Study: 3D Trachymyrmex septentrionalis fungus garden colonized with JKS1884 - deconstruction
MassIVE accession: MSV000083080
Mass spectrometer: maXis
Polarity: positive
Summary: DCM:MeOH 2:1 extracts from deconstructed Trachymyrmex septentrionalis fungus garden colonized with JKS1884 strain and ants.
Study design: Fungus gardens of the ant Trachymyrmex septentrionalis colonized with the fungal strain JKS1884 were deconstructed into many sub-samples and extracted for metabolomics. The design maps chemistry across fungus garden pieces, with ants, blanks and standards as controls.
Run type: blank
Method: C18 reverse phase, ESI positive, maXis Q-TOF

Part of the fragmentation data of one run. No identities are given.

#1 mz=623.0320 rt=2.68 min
289.944 [0.08] 331.954 [0.11] 351.960 [0.11] 393.970 [0.23] 413.976 [0.15] 415.974 [0.13] 455.987 [0.19] 457.983 [0.06] 475.993 [0.23] 477.989 [0.38] 540.007 [1.00] 541.007 [0.11] 558.018 [0.32] 623.033 [0.99]

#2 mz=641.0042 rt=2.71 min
337.207 [0.06] 353.157 [0.05] 426.055 [0.05] 499.487 [0.06] 516.763 [0.06] 518.998 [0.05] 524.983 [0.06] 539.987 [0.06] 540.017 [0.07] 602.021 [1.00] 603.023 [0.23] 603.999 [0.05] 637.961 [0.06]

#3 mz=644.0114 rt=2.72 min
308.092 [0.06] 393.971 [0.12] 455.978 [0.07] 517.998 [0.13] 538.002 [0.08] 539.997 [0.08] 542.014 [0.08] 582.015 [0.22] 602.019 [1.00] 602.976 [0.08] 622.020 [0.07] 637.969 [0.08] 641.010 [0.07] 644.012 [0.45]

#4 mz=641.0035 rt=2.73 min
147.112 [0.06] 296.944 [0.06] 331.215 [0.06] 393.973 [0.08] 420.077 [0.07] 455.982 [0.09] 517.997 [0.08] 520.002 [0.06] 582.023 [0.09] 602.027 [1.00] 603.026 [0.14] 604.029 [0.12] 622.024 [0.07] 640.998 [0.19]

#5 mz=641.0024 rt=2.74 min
331.956 [0.05] 336.959 [0.04] 384.896 [0.04] 405.870 [0.05] 455.968 [0.04] 482.994 [0.04] 499.981 [0.04] 540.029 [0.05] 582.021 [0.07] 602.026 [1.00] 603.024 [0.14] 622.026 [0.04] 641.006 [0.11]

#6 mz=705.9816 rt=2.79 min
149.004 [0.07] 269.988 [0.06] 453.961 [0.08] 457.129 [0.06] 575.976 [0.06] 582.030 [0.10] 602.024 [0.24] 603.043 [0.10] 644.008 [1.00] 645.023 [0.20] 646.029 [0.06] 659.986 [0.07] 685.969 [0.06] 705.984 [0.40]

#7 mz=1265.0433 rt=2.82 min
132.982 [0.06] 221.118 [0.05] 325.213 [0.06] 644.011 [1.00] 645.005 [0.11] 645.044 [0.16] 646.041 [0.05] 774.289 [0.05] 859.277 [0.05] 944.925 [0.05] 1112.183 [0.05] 1134.504 [0.05]

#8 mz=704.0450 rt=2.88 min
219.009 [0.05] 396.170 [0.06] 414.992 [0.06] 495.089 [0.08] 539.997 [0.08] 540.998 [0.08] 582.019 [0.07] 599.945 [0.06] 602.021 [0.22] 622.021 [0.10] 644.010 [1.00] 645.010 [0.11] 646.005 [0.07] 685.996 [0.10]

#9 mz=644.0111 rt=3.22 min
316.939 [0.08] 336.927 [0.08] 371.965 [0.10] 393.973 [0.07] 455.991 [0.08] 542.001 [0.09] 562.005 [0.15] 582.011 [0.07] 583.023 [0.12] 602.025 [1.00] 603.024 [0.10] 619.968 [0.08] 639.973 [0.06] 644.010 [0.63]

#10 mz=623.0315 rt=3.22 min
289.943 [0.07] 331.952 [0.10] 351.959 [0.07] 393.970 [0.18] 413.976 [0.14] 415.973 [0.14] 455.986 [0.18] 457.983 [0.05] 475.993 [0.20] 477.989 [0.36] 540.006 [0.97] 541.006 [0.11] 558.017 [0.30] 623.032 [1.00]

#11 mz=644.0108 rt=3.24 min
145.019 [0.08] 186.975 [0.08] 373.974 [0.09] 435.977 [0.09] 455.989 [0.09] 517.990 [0.08] 518.018 [0.11] 538.015 [0.15] 582.011 [0.09] 602.029 [1.00] 603.019 [0.12] 637.975 [0.12] 639.996 [0.09] 644.010 [0.67]

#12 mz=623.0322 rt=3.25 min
289.944 [0.07] 331.954 [0.10] 351.958 [0.10] 393.970 [0.23] 413.977 [0.13] 415.973 [0.13] 455.987 [0.17] 457.984 [0.06] 475.993 [0.24] 477.990 [0.40] 540.006 [1.00] 541.011 [0.11] 558.016 [0.32] 623.032 [0.96]

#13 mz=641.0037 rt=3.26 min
282.997 [0.04] 383.027 [0.04] 427.991 [0.04] 456.001 [0.05] 456.988 [0.04] 518.007 [0.11] 582.031 [0.04] 601.961 [0.05] 602.022 [1.00] 603.017 [0.12] 617.954 [0.05] 619.963 [0.04] 631.030 [0.04] 641.001 [0.09]

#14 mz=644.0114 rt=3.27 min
264.924 [0.08] 309.955 [0.11] 338.012 [0.07] 418.226 [0.06] 445.968 [0.09] 455.983 [0.12] 521.982 [0.09] 562.013 [0.09] 563.006 [0.06] 601.897 [0.10] 602.021 [0.98] 603.026 [0.21] 637.961 [0.17] 644.008 [1.00]

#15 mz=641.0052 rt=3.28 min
180.096 [0.04] 265.048 [0.03] 349.217 [0.03] 373.217 [0.04] 393.974 [0.04] 455.979 [0.04] 540.014 [0.03] 562.010 [0.07] 582.026 [0.07] 602.025 [1.00] 603.020 [0.18] 605.013 [0.04] 637.979 [0.07] 641.005 [0.11]

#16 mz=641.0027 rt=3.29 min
187.022 [0.03] 220.936 [0.03] 331.945 [0.03] 385.205 [0.03] 415.974 [0.03] 432.941 [0.03] 518.000 [0.04] 582.021 [0.03] 594.957 [0.03] 596.122 [0.03] 602.025 [1.00] 603.025 [0.17] 641.002 [0.04]

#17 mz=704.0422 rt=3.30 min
259.094 [0.04] 442.997 [0.04] 501.753 [0.04] 519.009 [0.04] 541.982 [0.04] 581.998 [0.06] 602.022 [0.18] 603.024 [0.05] 644.010 [1.00] 645.017 [0.14]

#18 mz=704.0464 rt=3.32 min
186.008 [0.06] 259.079 [0.06] 309.025 [0.06] 337.269 [0.06] 357.977 [0.05] 420.186 [0.06] 447.099 [0.06] 602.022 [0.18] 611.981 [0.06] 622.035 [0.06] 644.010 [1.00] 645.007 [0.09] 646.035 [0.05] 702.405 [0.06]

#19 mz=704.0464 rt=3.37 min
169.060 [0.08] 245.080 [0.07] 269.897 [0.06] 579.992 [0.07] 602.017 [0.37] 603.051 [0.08] 616.238 [0.07] 622.039 [0.11] 644.015 [1.00] 644.945 [0.07] 645.005 [0.15] 646.024 [0.09] 683.765 [0.07] 685.974 [0.10]

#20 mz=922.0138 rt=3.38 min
162.981 [0.06] 180.108 [0.05] 240.889 [0.05] 300.022 [0.06] 404.009 [0.05] 494.753 [0.05] 505.130 [0.06] 566.786 [0.06] 604.755 [0.05] 677.986 [0.16] 757.978 [0.06] 789.998 [0.06] 801.634 [0.05] 922.016 [1.00]

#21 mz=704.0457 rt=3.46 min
213.035 [0.06] 364.024 [0.07] 442.103 [0.07] 562.992 [0.06] 582.020 [0.11] 602.020 [0.30] 603.023 [0.07] 615.336 [0.06] 622.024 [0.13] 625.021 [0.07] 643.905 [0.07] 644.011 [1.00] 645.018 [0.12] 685.962 [0.08]

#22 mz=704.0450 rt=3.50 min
184.075 [0.06] 269.961 [0.05] 331.212 [0.06] 367.113 [0.05] 377.135 [0.06] 478.000 [0.05] 508.004 [0.06] 548.011 [0.08] 602.033 [0.23] 622.018 [0.06] 644.008 [1.00] 644.971 [0.05] 645.009 [0.15] 688.064 [0.05]

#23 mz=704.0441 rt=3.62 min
326.877 [0.07] 412.984 [0.11] 525.013 [0.06] 602.005 [0.08] 622.032 [0.06] 623.040 [0.05] 644.008 [1.00] 645.001 [0.21] 677.990 [0.08] 685.970 [0.09]

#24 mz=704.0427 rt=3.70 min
183.150 [0.06] 235.107 [0.05] 368.113 [0.06] 380.990 [0.08] 394.034 [0.07] 476.263 [0.06] 509.974 [0.06] 559.278 [0.07] 602.011 [0.15] 644.011 [1.00] 645.004 [0.13] 646.044 [0.05] 659.987 [0.07] 678.000 [0.05]

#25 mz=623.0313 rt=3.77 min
289.942 [0.06] 331.953 [0.10] 351.959 [0.08] 393.971 [0.22] 413.976 [0.13] 415.970 [0.13] 455.988 [0.17] 457.983 [0.05] 475.992 [0.21] 477.989 [0.34] 540.005 [0.90] 541.010 [0.12] 558.017 [0.32] 623.031 [1.00]

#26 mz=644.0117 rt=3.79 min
204.978 [0.07] 267.994 [0.07] 455.997 [0.06] 518.997 [0.08] 540.004 [0.08] 582.005 [0.17] 602.023 [1.00] 602.977 [0.09] 603.037 [0.14] 617.972 [0.06] 637.984 [0.09] 639.965 [0.09] 641.012 [0.07] 644.011 [0.52]

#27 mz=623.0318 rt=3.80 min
289.942 [0.07] 331.954 [0.12] 351.958 [0.08] 373.964 [0.06] 393.970 [0.23] 413.977 [0.14] 415.972 [0.15] 455.987 [0.20] 475.993 [0.24] 477.988 [0.39] 540.006 [1.00] 541.008 [0.12] 558.016 [0.33] 623.032 [1.00]

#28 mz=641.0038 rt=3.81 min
165.066 [0.05] 206.971 [0.04] 337.205 [0.07] 395.964 [0.04] 455.978 [0.05] 518.022 [0.05] 539.999 [0.05] 546.988 [0.05] 582.024 [0.07] 601.965 [0.04] 602.023 [1.00] 603.016 [0.14] 622.026 [0.04] 641.008 [0.08]

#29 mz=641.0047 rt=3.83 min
146.971 [0.08] 189.056 [0.09] 298.976 [0.11] 371.965 [0.08] 455.979 [0.07] 517.946 [0.07] 517.999 [0.09] 538.004 [0.07] 601.876 [0.07] 602.018 [1.00] 603.032 [0.29] 604.024 [0.08] 622.020 [0.10] 637.974 [0.09]

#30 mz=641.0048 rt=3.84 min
311.672 [0.05] 334.240 [0.04] 352.933 [0.06] 425.142 [0.05] 473.012 [0.05] 477.991 [0.05] 538.023 [0.05] 540.019 [0.05] 565.321 [0.04] 582.033 [0.05] 602.023 [1.00] 603.028 [0.11] 622.042 [0.05] 637.973 [0.09]

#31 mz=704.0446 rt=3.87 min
147.074 [0.06] 306.821 [0.06] 517.995 [0.10] 538.009 [0.06] 541.123 [0.06] 553.026 [0.07] 602.015 [0.13] 644.015 [1.00] 645.021 [0.08]

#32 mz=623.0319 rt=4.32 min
289.941 [0.06] 331.954 [0.10] 351.961 [0.09] 393.970 [0.21] 413.977 [0.13] 415.972 [0.13] 455.989 [0.19] 457.984 [0.07] 475.992 [0.21] 477.990 [0.36] 540.006 [1.00] 541.010 [0.11] 558.016 [0.33] 623.032 [0.95]

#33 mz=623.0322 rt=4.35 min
289.943 [0.05] 331.955 [0.10] 351.960 [0.09] 393.969 [0.22] 413.974 [0.12] 415.973 [0.14] 455.988 [0.20] 457.981 [0.07] 475.994 [0.21] 477.988 [0.39] 540.005 [0.96] 541.004 [0.10] 558.017 [0.34] 623.033 [1.00]

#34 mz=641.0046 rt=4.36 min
237.001 [0.09] 246.984 [0.08] 249.117 [0.09] 261.877 [0.09] 340.187 [0.09] 344.893 [0.10] 403.031 [0.08] 457.976 [0.09] 517.997 [0.09] 539.997 [0.14] 602.024 [1.00] 603.019 [0.10] 604.033 [0.10] 641.008 [0.43]

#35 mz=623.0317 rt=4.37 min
289.942 [0.06] 331.955 [0.08] 351.959 [0.08] 393.970 [0.22] 413.976 [0.13] 415.972 [0.13] 455.986 [0.21] 457.986 [0.05] 475.994 [0.24] 477.990 [0.38] 540.006 [1.00] 541.009 [0.10] 558.018 [0.36] 623.033 [1.00]

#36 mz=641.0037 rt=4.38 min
188.102 [0.07] 339.019 [0.07] 419.992 [0.09] 455.994 [0.09] 477.088 [0.08] 518.002 [0.09] 538.036 [0.08] 540.011 [0.11] 582.018 [0.09] 601.932 [0.07] 602.026 [1.00] 603.034 [0.16] 622.032 [0.07] 637.986 [0.08]

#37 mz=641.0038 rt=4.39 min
136.009 [0.06] 337.201 [0.07] 353.949 [0.07] 401.013 [0.07] 415.058 [0.06] 447.136 [0.06] 454.012 [0.07] 579.904 [0.06] 582.019 [0.08] 602.020 [1.00] 603.038 [0.13] 604.033 [0.08] 619.949 [0.09] 641.002 [0.22]

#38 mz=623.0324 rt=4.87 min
289.942 [0.07] 331.953 [0.09] 351.960 [0.07] 393.969 [0.22] 413.975 [0.14] 415.972 [0.13] 455.987 [0.18] 457.987 [0.06] 475.994 [0.21] 477.988 [0.40] 540.006 [1.00] 541.010 [0.12] 558.017 [0.30] 623.033 [0.96]

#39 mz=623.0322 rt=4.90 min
269.936 [0.06] 331.953 [0.10] 351.957 [0.07] 393.970 [0.19] 413.975 [0.11] 415.971 [0.13] 455.986 [0.18] 457.983 [0.06] 475.993 [0.22] 477.989 [0.36] 540.006 [1.00] 541.008 [0.10] 558.015 [0.32] 623.033 [0.96]

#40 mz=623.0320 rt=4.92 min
289.944 [0.07] 331.954 [0.11] 351.959 [0.08] 393.971 [0.21] 413.976 [0.14] 415.972 [0.15] 455.988 [0.15] 457.983 [0.06] 475.993 [0.22] 477.989 [0.38] 540.005 [0.96] 541.007 [0.12] 558.017 [0.33] 623.032 [1.00]

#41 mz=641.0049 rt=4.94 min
125.032 [0.07] 137.061 [0.06] 204.943 [0.07] 314.990 [0.08] 373.204 [0.06] 385.122 [0.07] 530.922 [0.06] 540.882 [0.06] 596.840 [0.07] 601.894 [0.06] 602.020 [1.00] 604.028 [0.09] 637.972 [0.07] 641.008 [0.06]

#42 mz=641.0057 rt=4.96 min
181.081 [0.09] 345.127 [0.09] 386.041 [0.09] 393.974 [0.09] 451.004 [0.09] 456.883 [0.08] 477.172 [0.14] 539.998 [0.14] 602.024 [1.00] 603.033 [0.14] 612.721 [0.08] 623.069 [0.09] 626.233 [0.08] 641.011 [0.11]

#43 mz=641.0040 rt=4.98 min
159.099 [0.07] 216.986 [0.08] 275.964 [0.07] 308.072 [0.07] 330.937 [0.08] 337.207 [0.09] 372.973 [0.07] 531.724 [0.08] 538.018 [0.11] 540.014 [0.08] 582.019 [0.10] 602.023 [1.00] 603.019 [0.13] 641.002 [0.07]

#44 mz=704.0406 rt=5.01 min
159.031 [0.07] 175.041 [0.05] 219.213 [0.05] 229.118 [0.05] 259.079 [0.05] 325.013 [0.06] 337.064 [0.05] 589.986 [0.06] 602.014 [0.10] 622.025 [0.05] 644.009 [1.00] 644.990 [0.08]

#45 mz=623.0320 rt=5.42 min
289.943 [0.08] 331.953 [0.12] 351.958 [0.09] 393.970 [0.25] 413.977 [0.17] 415.973 [0.15] 455.988 [0.21] 457.981 [0.08] 475.994 [0.21] 477.989 [0.38] 540.006 [1.00] 541.007 [0.11] 558.016 [0.32] 623.032 [1.00]

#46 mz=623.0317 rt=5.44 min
289.943 [0.07] 331.953 [0.13] 351.959 [0.08] 393.970 [0.25] 413.975 [0.12] 415.971 [0.13] 455.988 [0.19] 457.982 [0.07] 475.994 [0.22] 477.988 [0.37] 540.006 [0.97] 541.008 [0.11] 558.016 [0.34] 623.033 [1.00]

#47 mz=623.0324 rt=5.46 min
289.943 [0.07] 331.953 [0.14] 351.959 [0.09] 393.971 [0.26] 413.976 [0.14] 415.971 [0.15] 455.986 [0.22] 457.981 [0.07] 475.995 [0.24] 477.989 [0.41] 540.006 [1.00] 541.006 [0.11] 558.017 [0.34] 623.031 [0.94]

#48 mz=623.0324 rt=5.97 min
289.943 [0.07] 331.954 [0.11] 351.960 [0.12] 393.971 [0.23] 413.975 [0.17] 415.971 [0.12] 455.987 [0.21] 457.981 [0.07] 475.992 [0.23] 477.990 [0.42] 540.006 [1.00] 541.011 [0.11] 558.017 [0.32] 623.032 [0.86]

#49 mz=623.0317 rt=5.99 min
289.943 [0.08] 290.925 [0.07] 331.953 [0.15] 351.962 [0.07] 393.972 [0.24] 413.978 [0.14] 415.971 [0.17] 455.988 [0.21] 475.995 [0.25] 477.989 [0.41] 540.007 [1.00] 541.007 [0.10] 558.016 [0.31] 623.032 [0.89]

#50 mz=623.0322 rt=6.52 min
289.945 [0.08] 331.954 [0.12] 351.960 [0.11] 393.971 [0.28] 413.977 [0.20] 415.972 [0.16] 455.988 [0.24] 457.985 [0.07] 475.995 [0.22] 477.988 [0.42] 540.005 [1.00] 541.011 [0.11] 558.016 [0.36] 623.033 [0.82]

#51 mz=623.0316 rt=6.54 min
289.941 [0.07] 331.952 [0.15] 351.960 [0.07] 393.970 [0.28] 413.975 [0.12] 415.972 [0.14] 455.989 [0.18] 457.984 [0.07] 475.993 [0.26] 477.989 [0.40] 540.006 [1.00] 541.010 [0.12] 558.017 [0.35] 623.033 [0.94]

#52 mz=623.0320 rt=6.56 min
289.943 [0.08] 331.953 [0.13] 333.950 [0.06] 351.961 [0.10] 393.969 [0.26] 413.975 [0.16] 415.973 [0.17] 455.987 [0.21] 475.992 [0.24] 477.989 [0.40] 540.004 [1.00] 541.009 [0.11] 558.017 [0.34] 623.033 [0.95]

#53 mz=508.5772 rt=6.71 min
137.103 [0.53] 199.168 [0.74] 202.107 [0.47] 284.334 [1.00] 322.237 [0.45] 325.221 [0.46] 355.211 [0.47] 387.814 [0.54] 449.243 [0.54]

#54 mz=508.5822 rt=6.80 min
158.108 [0.07] 177.132 [0.05] 195.085 [0.06] 196.106 [0.05] 197.136 [0.05] 222.142 [0.06] 256.267 [0.10] 309.814 [0.05] 341.128 [0.05] 421.474 [0.07] 508.581 [1.00]

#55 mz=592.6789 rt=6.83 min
173.022 [0.05] 212.938 [0.06] 255.024 [0.06] 337.154 [0.06] 341.399 [0.05] 421.144 [0.07] 590.653 [0.06] 592.673 [1.00]

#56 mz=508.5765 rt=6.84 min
127.101 [0.04] 139.106 [0.04] 164.920 [0.05] 185.133 [0.04] 196.080 [0.06] 209.077 [0.04] 214.010 [0.04] 239.165 [0.05] 258.958 [0.04] 311.949 [0.05] 348.252 [0.04] 425.811 [0.04] 506.560 [0.07] 508.577 [1.00]

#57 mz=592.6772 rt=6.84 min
136.048 [0.06] 140.068 [0.05] 141.094 [0.06] 215.046 [0.05] 233.077 [0.06] 239.994 [0.05] 285.001 [0.07] 292.277 [0.06] 331.184 [0.05] 552.484 [0.05] 592.671 [1.00]

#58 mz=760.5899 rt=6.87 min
125.074 [0.06] 178.125 [0.07] 184.073 [1.00] 185.080 [0.12] 216.922 [0.08] 224.879 [0.06] 236.169 [0.07] 311.268 [0.06] 346.076 [0.06] 498.369 [0.10] 575.514 [0.11] 577.518 [0.06] 583.935 [0.07] 758.599 [0.12]

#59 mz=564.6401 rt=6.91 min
149.133 [0.04] 166.065 [0.06] 173.091 [0.05] 178.097 [0.05] 195.096 [0.05] 213.108 [0.05] 241.078 [0.05] 258.267 [0.05] 282.305 [0.07] 312.359 [0.05] 313.371 [0.05] 319.194 [0.05] 416.185 [0.05] 564.640 [1.00]

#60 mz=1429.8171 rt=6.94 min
140.962 [0.07] 198.119 [0.13] 257.129 [0.07] 300.296 [0.07] 325.112 [0.07] 657.366 [0.07] 682.476 [0.07] 682.633 [1.00] 683.639 [0.22] 684.639 [0.19] 739.425 [0.12] 942.609 [0.08] 942.685 [0.08] 943.660 [0.11]
